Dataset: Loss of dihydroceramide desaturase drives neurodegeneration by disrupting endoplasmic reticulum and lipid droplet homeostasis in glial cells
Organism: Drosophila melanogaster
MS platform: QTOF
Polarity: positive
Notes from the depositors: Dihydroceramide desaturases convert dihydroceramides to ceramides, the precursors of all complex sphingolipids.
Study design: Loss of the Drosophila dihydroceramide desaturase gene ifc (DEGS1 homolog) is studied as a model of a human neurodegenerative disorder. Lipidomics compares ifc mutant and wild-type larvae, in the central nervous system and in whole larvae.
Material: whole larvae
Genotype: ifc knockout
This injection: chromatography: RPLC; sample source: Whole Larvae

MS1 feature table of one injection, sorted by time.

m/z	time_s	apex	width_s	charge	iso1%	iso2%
1110.578	65	3.3e3	5	2	88	-
1177.066	65	3.2e3	5	-	-	-
1107.977	65	3.1e3	6	-	-	-
1324.333	65	3.0e3	4	-	-	-
1323.934	65	2.9e3	6	-	-	-
1555.499	65	2.8e3	3	-	-	-
1555.663	65	2.8e3	4	-	-	-
1164.683	65	2.7e3	5	2	168	-
1530.822	65	2.6e3	5	-	-	-
1009.982	65	2.5e3	5	-	-	-
1167.679	65	2.5e3	3	-	-	-
1177.174	65	2.4e3	4	-	-	-
1511.482	65	2.4e3	2	-	-	-
1549.575	65	2.2e3	4	-	-	-
1551.333	65	2.1e3	2	3	427	-
1555.995	65	2.1e3	3	-	-	-
1264.897	65	2.1e3	3	-	-	-
1059.056	65	2.0e3	3	-	-	-
1511.651	65	1.9e3	2	-	-	-
1162.059	66	8.4e3	9	2	109	-
1182.907	66	4.5e3	6	-	-	-
1379.553	66	4.3e3	8	2	107	-
1033.388	66	4.2e3	8	-	-	-
1331.202	66	4.2e3	7	-	-	-
1033.165	66	3.7e3	14	3	134	-
1183.049	66	3.6e3	7	-	-	-
1158.681	66	3.6e3	11	-	-	-
1158.431	66	3.4e3	11	-	-	-
1299.847	66	3.4e3	5	-	-	-
1184.613	66	3.2e3	5	1	57	-
1324.200	66	3.0e3	8	-	-	-
1299.679	66	2.7e3	4	-	-	-
1383.555	66	2.6e3	4	-	-	-
1549.408	66	2.5e3	6	-	-	-
214.920	66	2.5e3	31	-	-	-
1555.331	66	2.4e3	3	2	106	-
1167.931	66	2.2e3	3	-	-	-
1033.719	66	2.2e3	3	-	-	-
1159.056	66	2.2e3	4	-	-	-
1058.970	66	1.8e3	4	-	-	-
1165.560	66	1.8e3	2	-	-	-
1328.353	66	8.7e3	7	1	47	-
1328.505	66	7.6e3	8	-	-	-
1379.718	66	5.6e3	7	-	-	-
1379.887	66	5.2e3	7	-	-	-
1382.390	66	4.2e3	7	2	106	-
1380.221	66	3.8e3	7	-	-	-
1327.781	66	3.3e3	7	1	99	-
1234.312	66	3.3e3	6	-	-	-
1158.808	66	3.3e3	11	-	-	-
1114.445	66	3.2e3	5	-	-	-
1182.473	66	3.1e3	5	-	-	-
1059.260	66	3.0e3	5	-	-	-
1331.060	66	2.8e3	6	-	-	-
1033.609	66	2.7e3	15	-	-	-
1007.162	66	2.6e3	4	-	-	-
1332.189	66	2.5e3	6	1	93	79
1244.160	66	2.3e3	3	-	-	-
1530.988	66	2.2e3	6	-	-	-
1185.909	66	2.1e3	3	-	-	-
1328.672	67	5.6e3	6	1	56	-
1099.005	67	5.5e3	7	-	-	-
1382.723	67	5.0e3	7	1	49	-
1289.567	67	4.6e3	6	-	-	-
1182.761	67	4.6e3	6	-	-	-
1182.619	67	4.3e3	7	-	-	-
1114.300	67	4.1e3	7	-	-	-
1331.509	67	3.6e3	8	1	69	-
1183.191	67	3.4e3	9	-	-	-
1326.026	67	3.2e3	6	-	-	-
1383.387	67	3.1e3	6	-	-	-
1530.484	67	3.0e3	6	-	-	-
1382.222	67	3.0e3	9	3	158	-
1114.158	67	3.0e3	6	-	-	-
1290.768	67	2.9e3	4	-	-	-
1332.036	67	2.6e3	6	-	-	-
1184.485	67	2.6e3	4	-	-	-
1530.322	67	2.3e3	4	-	-	-
1136.732	67	2.3e3	6	-	-	-
1035.166	67	2.2e3	6	-	-	-
1289.966	67	7.9e3	6	-	-	-
1284.980	67	7.4e3	7	1	76	-
1290.164	67	7.0e3	5	-	-	-
1098.862	67	6.1e3	6	-	-	-
1290.364	67	5.8e3	5	-	-	-
1294.360	67	5.4e3	6	-	-	-
1294.160	67	5.3e3	6	1	38	-
1328.856	67	4.9e3	4	2	83	-
1294.760	67	4.8e3	6	-	-	-
1605.217	67	4.8e3	6	2	136	-
1033.275	67	4.4e3	10	-	-	-
1329.190	67	4.1e3	8	-	-	-
1096.144	67	4.1e3	6	-	-	-
1289.365	67	4.1e3	5	-	-	-
1184.361	67	3.8e3	6	-	-	-
1288.779	67	3.7e3	5	-	-	-
1108.080	67	3.1e3	9	-	-	-
1328.919	67	3.0e3	7	-	-	-
1288.576	67	3.0e3	6	-	-	-
1293.362	67	3.0e3	4	-	-	-
1183.330	67	2.8e3	3	-	-	-
1264.459	67	2.8e3	13	-	-	-
1246.818	67	2.6e3	3	-	-	-
1078.797	67	2.5e3	4	-	-	-
1325.521	67	2.4e3	4	3	171	-
1114.737	67	2.3e3	5	-	-	-
1247.181	67	2.1e3	13	-	-	-
1246.987	67	2.1e3	6	-	-	-
1297.754	67	2.0e3	3	-	-	-
1098.434	68	8.7e3	6	1	36	-
1098.576	68	8.7e3	7	-	-	-
1281.540	68	6.1e3	5	-	-	-
1284.371	68	5.8e3	6	1	119	49
1294.560	68	5.4e3	6	-	-	-
1281.666	68	5.0e3	7	1	55	-
1329.035	68	4.4e3	6	-	-	-
1383.057	68	4.2e3	6	-	-	-
1325.686	68	3.9e3	7	-	-	-
1606.710	68	3.8e3	5	-	-	-
961.506	68	3.7e3	4	-	-	-
1293.964	68	3.3e3	6	1	106	-
1242.183	68	3.2e3	12	-	-	-
961.379	68	3.1e3	5	-	-	-
1379.385	68	3.1e3	7	1	82	-
1601.711	68	3.1e3	6	-	-	-
1300.017	68	3.0e3	8	-	-	-
1288.180	68	2.9e3	7	1	121	-
1293.165	68	2.7e3	6	-	-	-
1184.241	68	2.7e3	6	-	-	-
1101.433	68	2.6e3	4	-	-	-
1136.583	68	2.4e3	5	-	-	-
1607.207	68	2.3e3	3	-	-	-
1292.971	68	2.3e3	5	-	-	-
1101.573	68	2.1e3	3	-	-	-
1611.459	68	2.1e3	3	2	146	-
1219.370	68	7.9e3	5	-	-	-
1098.290	68	7.5e3	6	1	54	31
1284.576	68	7.5e3	7	1	82	-
1098.719	68	6.8e3	6	-	-	-
1289.765	68	6.8e3	5	-	-	-
1280.983	68	6.5e3	6	1	86	-
1284.781	68	6.3e3	6	1	89	-
1281.764	68	5.0e3	5	-	-	-
1218.971	68	4.5e3	6	1	111	-
1288.976	68	4.3e3	5	-	-	-
1008.816	68	4.3e3	6	2	76	-
1284.176	68	4.2e3	7	-	-	-
1096.001	68	4.1e3	8	-	-	-
1290.565	68	3.6e3	6	-	-	-
1329.517	68	3.5e3	6	-	-	-
1016.870	68	3.5e3	13	-	-	-
1280.768	68	3.4e3	4	-	-	-
1096.287	68	3.4e3	6	-	-	-
1287.988	68	3.3e3	5	-	-	-
1331.683	68	3.0e3	2	-	-	-
1285.653	68	2.9e3	6	3	193	-
1604.967	68	2.9e3	4	2	200	-
1241.993	68	2.8e3	7	-	-	-
1243.817	68	2.8e3	6	-	-	-
1331.853	68	2.7e3	6	2	99	-
1610.965	68	2.7e3	6	1	114	-
1095.717	68	2.6e3	4	-	-	-
1609.474	68	2.5e3	4	2	109	-
1065.948	68	2.5e3	7	-	-	-
1609.725	68	2.5e3	5	2	109	-
1280.828	68	2.4e3	4	-	-	-
1288.372	68	2.3e3	5	-	-	-
274.274	68	2.1e3	42	-	-	-
1102.141	68	2.1e3	4	-	-	-
1034.996	68	2.0e3	3	-	-	-
1108.410	68	1.8e3	4	-	-	-
1517.476	69	9.2e3	6	1	71	-
1585.703	69	8.6e3	6	1	58	46
1285.173	69	7.4e3	6	1	56	-
1512.968	69	6.9e3	8	-	-	-
1278.942	69	6.6e3	6	-	-	-
1219.170	69	6.2e3	6	1	42	-
1274.147	69	6.1e3	6	1	72	-
1274.944	69	6.0e3	6	-	-	-
1281.833	69	5.4e3	7	2	77	-
1273.553	69	5.4e3	6	-	-	-
1098.148	69	4.9e3	6	1	92	-
1278.339	69	4.4e3	6	1	117	-
1223.767	69	4.1e3	5	-	-	-
1098.003	69	3.5e3	7	-	-	-
1272.562	69	3.2e3	5	-	-	-
1095.859	69	3.2e3	7	-	-	-
1261.021	69	2.9e3	16	3	308	-
1241.595	69	2.9e3	5	1	90	-
1016.965	69	2.7e3	11	-	-	-
1600.960	69	2.7e3	4	2	130	-
1223.367	69	2.6e3	4	1	79	-
1527.964	69	2.6e3	4	2	98	-
1271.971	69	2.4e3	4	-	-	-
1053.797	69	2.4e3	4	2	101	-
1326.345	69	2.3e3	6	-	-	-
1066.279	69	2.1e3	3	-	-	-
214.919	69	2.1e3	5	-	-	-
1215.375	69	9.1e3	5	-	-	-
1261.557	69	8.8e3	6	1	23	-
1274.345	69	8.1e3	5	1	31	-
1264.358	69	7.9e3	6	-	-	-
158.961	69	7.7e3	40	-	-	-
1517.726	69	7.6e3	6	1	73	-
1219.572	69	7.6e3	5	-	-	-
1261.757	69	6.9e3	6	-	-	-
1278.737	69	6.5e3	6	1	30	-
1269.558	69	6.2e3	5	1	89	-
1282.164	69	5.5e3	6	-	-	-
1521.480	69	5.4e3	6	1	93	75
1008.983	69	5.3e3	6	-	-	-
1278.531	69	5.2e3	5	1	71	-
1576.442	69	5.2e3	5	-	-	-
1521.980	69	4.5e3	6	2	110	-
1273.951	69	4.5e3	5	-	-	-
1223.969	69	4.3e3	5	-	-	-
1209.977	69	4.0e3	7	-	-	-
1521.230	69	4.0e3	7	2	132	-
1277.948	69	4.0e3	5	-	-	-
1224.168	69	3.4e3	6	-	-	-
1264.170	69	3.3e3	10	-	-	-
1272.957	69	3.3e3	6	-	-	-
1016.324	69	3.0e3	10	-	-	-
1282.508	69	3.0e3	4	-	-	-
961.256	69	2.9e3	7	-	-	-
1593.429	69	2.8e3	4	-	-	-
1096.429	69	2.8e3	4	-	-	-
961.129	69	2.8e3	5	-	-	-
1065.550	69	2.8e3	7	-	-	-
1277.544	69	2.7e3	5	-	-	-
425.213	69	2.7e3	39	-	-	-
1009.490	69	2.6e3	10	-	-	-
1278.844	69	2.6e3	5	2	193	-
1243.648	69	2.5e3	6	-	-	-
1277.342	69	2.5e3	3	-	-	-
1527.717	69	2.4e3	4	2	123	-
1218.771	69	2.4e3	4	-	-	-
1065.880	69	2.3e3	7	3	111	-
1012.483	69	2.3e3	3	3	121	-
1101.157	69	2.3e3	7	-	-	-
1584.202	69	2.1e3	5	-	-	-
1218.170	69	2.0e3	2	-	-	-
1284.017	69	2.0e3	2	-	-	-
1009.651	69	2.0e3	2	-	-	-
1218.368	69	1.9e3	3	-	-	-
1513.220	70	8.5e3	6	-	-	-
1274.745	70	8.4e3	6	-	-	-
1268.763	70	8.3e3	6	1	73	42
1214.575	70	7.1e3	6	1	92	-
1219.773	70	6.1e3	5	-	-	-
1513.470	70	5.6e3	7	-	-	-
1589.213	70	5.5e3	5	1	61	50
1279.143	70	5.5e3	6	-	-	-
1267.765	70	5.4e3	7	-	-	-
1009.150	70	4.7e3	6	-	-	-
1260.949	70	4.5e3	7	1	107	-
1576.942	70	4.3e3	5	-	-	-
1277.745	70	4.3e3	5	-	-	-
1576.191	70	4.2e3	6	2	105	-
1273.153	70	4.1e3	5	-	-	-
1223.568	70	3.5e3	5	-	-	-
1272.364	70	3.4e3	5	-	-	-
1214.378	70	3.2e3	6	-	-	-
1601.212	70	3.2e3	6	-	-	-
1271.776	70	2.7e3	5	-	-	-
1054.474	70	2.0e3	6	-	-	-
1267.578	70	2.0e3	4	-	-	-
1579.948	70	2.0e3	3	-	-	-
1267.966	70	9.0e3	5	1	83	79
1274.546	70	8.0e3	7	-	-	-
1586.198	70	7.2e3	5	1	59	34
1580.197	70	5.8e3	6	2	229	-
1273.352	70	5.0e3	5	-	-	-
1118.258	70	4.9e3	12	-	-	-
1016.507	70	4.9e3	13	-	-	-
1273.752	70	4.7e3	6	-	-	-
1588.962	70	4.0e3	6	2	126	-
1278.150	70	4.0e3	5	2	103	-
1258.839	70	3.2e3	6	-	-	-
1262.162	70	3.0e3	6	-	-	-
1284.655	70	2.9e3	7	-	-	-
1242.398	70	2.9e3	13	-	-	-
1117.857	70	2.8e3	8	2	121	-
1100.763	70	2.4e3	14	-	-	-
1260.818	70	2.4e3	7	3	358	-
1271.368	70	2.3e3	4	-	-	-
1054.137	70	2.3e3	5	-	-	-
1262.358	70	2.3e3	5	-	-	-
1062.449	70	2.3e3	3	-	-	-
1214.186	70	2.3e3	3	-	-	-
1282.737	70	2.2e3	5	-	-	-
1213.983	70	2.1e3	4	-	-	-
1283.844	70	2.1e3	3	-	-	-
1268.566	71	8.3e3	6	-	-	-
1516.974	71	7.0e3	7	1	92	-
1584.453	71	6.6e3	5	-	-	-
1252.838	71	5.3e3	6	-	-	-
1516.723	71	5.1e3	7	-	-	-
1275.048	71	4.7e3	5	-	-	-
403.233	71	4.6e3	13	-	-	-
1592.930	71	4.3e3	6	-	-	-
1274.846	71	4.0e3	6	-	-	-
1117.959	71	3.9e3	11	2	69	-
1258.634	71	3.3e3	6	-	-	-
1272.761	71	3.0e3	5	-	-	-
1520.980	71	2.6e3	7	-	-	-
1241.801	71	2.4e3	5	-	-	-
320.256	71	2.3e3	10	-	-	-
1279.444	71	2.3e3	3	-	-	-
1242.511	71	2.3e3	8	-	-	-
1033.051	71	2.2e3	6	-	-	-
1062.375	71	2.2e3	3	3	265	-
1065.380	71	2.0e3	3	3	171	-
1512.717	71	6.5e3	8	1	49	-
1253.037	71	5.5e3	6	-	-	-
1252.637	71	4.4e3	7	-	-	-
1253.239	71	4.3e3	5	-	-	-
1062.544	71	4.3e3	7	3	107	-
1512.466	71	4.3e3	8	-	-	-
1049.368	71	3.7e3	5	-	-	-
1275.451	71	3.4e3	5	-	-	-
1274.641	71	3.2e3	5	1	89	-
1258.038	71	3.2e3	11	-	-	-
1577.192	71	3.0e3	4	-	-	-
1049.704	71	2.7e3	4	-	-	-
1261.823	71	2.7e3	4	-	-	-
1272.169	71	2.6e3	5	-	-	-
1279.048	71	2.4e3	5	-	-	-
1066.120	71	2.4e3	5	-	-	-
931.968	71	2.4e3	3	-	-	-
1296.031	71	2.4e3	4	-	-	-
1252.436	71	2.3e3	5	-	-	-
1257.037	71	2.3e3	4	-	-	-
1257.227	71	2.2e3	6	-	-	-
1567.440	71	2.1e3	3	-	-	-
1044.033	72	5.6e3	5	3	96	-
1275.248	72	5.5e3	5	-	-	-
1016.782	72	4.0e3	12	-	-	-
1253.440	72	3.3e3	5	-	-	-
1043.868	72	3.2e3	4	3	160	-
1049.200	72	3.1e3	5	3	117	-
1258.443	72	2.7e3	3	1	87	-
1279.646	72	2.3e3	5	-	-	-
170.118	72	2.2e3	7	-	-	-
1279.252	72	2.0e3	3	-	-	-
1018.419	72	1.9e3	5	-	-	-
318.240	72	1.7e3	3	-	-	-
296.259	72	4.9e3	21	-	-	-
1016.690	72	4.6e3	10	-	-	-
1259.241	72	3.1e3	5	-	-	-
1118.559	72	2.8e3	14	-	-	-
1044.864	72	2.5e3	5	-	-	-
1017.048	72	1.8e3	3	-	-	-
980.739	73	4.3e3	7	-	-	-
1075.156	73	4.2e3	7	-	-	-
1259.041	73	4.0e3	6	-	-	-
1260.626	73	3.7e3	4	-	-	-
1016.417	73	3.7e3	13	-	-	-
979.734	73	3.6e3	7	-	-	-
1049.033	73	3.2e3	4	2	113	-
1259.637	73	2.1e3	5	-	-	-
142.120	73	1.9e3	2	-	-	-
1075.494	73	3.4e3	7	-	-	-
871.124	73	2.4e3	5	-	-	-
1260.196	73	2.1e3	6	-	-	-
1262.638	73	2.1e3	3	-	-	-
1120.558	73	1.8e3	3	-	-	-
1016.600	74	5.0e3	12	-	-	-
1118.057	74	4.5e3	13	-	-	-
1118.158	74	4.3e3	12	-	-	-
1242.285	74	2.5e3	12	-	-	-
1284.997	74	1.9e3	2	-	-	-
866.112	74	1.5e3	3	-	-	-
979.985	74	6.9e3	7	2	97	-
1074.825	74	3.0e3	5	1	83	-
724.710	74	2.9e3	4	-	-	-
980.236	75	7.6e3	7	-	-	-
608.615	75	7.1e3	5	-	-	-
630.068	75	6.2e3	3	-	-	-
784.052	75	5.7e3	2	-	-	-
806.036	75	3.3e3	2	-	-	-
746.097	75	3.1e3	4	-	-	-
835.421	75	2.8e3	4	2	96	-
871.456	75	2.3e3	5	1	81	-
1262.529	75	2.2e3	3	2	166	-
982.004	75	2.1e3	2	2	77	-
884.760	75	2.1e3	3	-	-	-
869.424	75	1.8e3	3	-	-	-
646.318	75	9.5e3	4	-	-	-
646.978	75	5.3e3	5	-	-	-
1257.460	75	3.8e3	11	-	-	-
1271.033	75	3.5e3	4	2	120	-
861.454	75	3.3e3	4	2	86	-
767.438	75	2.9e3	3	-	-	-
884.429	75	2.8e3	5	-	-	-
1467.375	75	2.6e3	6	-	-	-
810.130	75	2.4e3	2	-	-	-
832.951	75	2.4e3	3	2	102	-
841.449	75	2.3e3	3	-	-	-
798.368	75	2.3e3	4	-	-	-
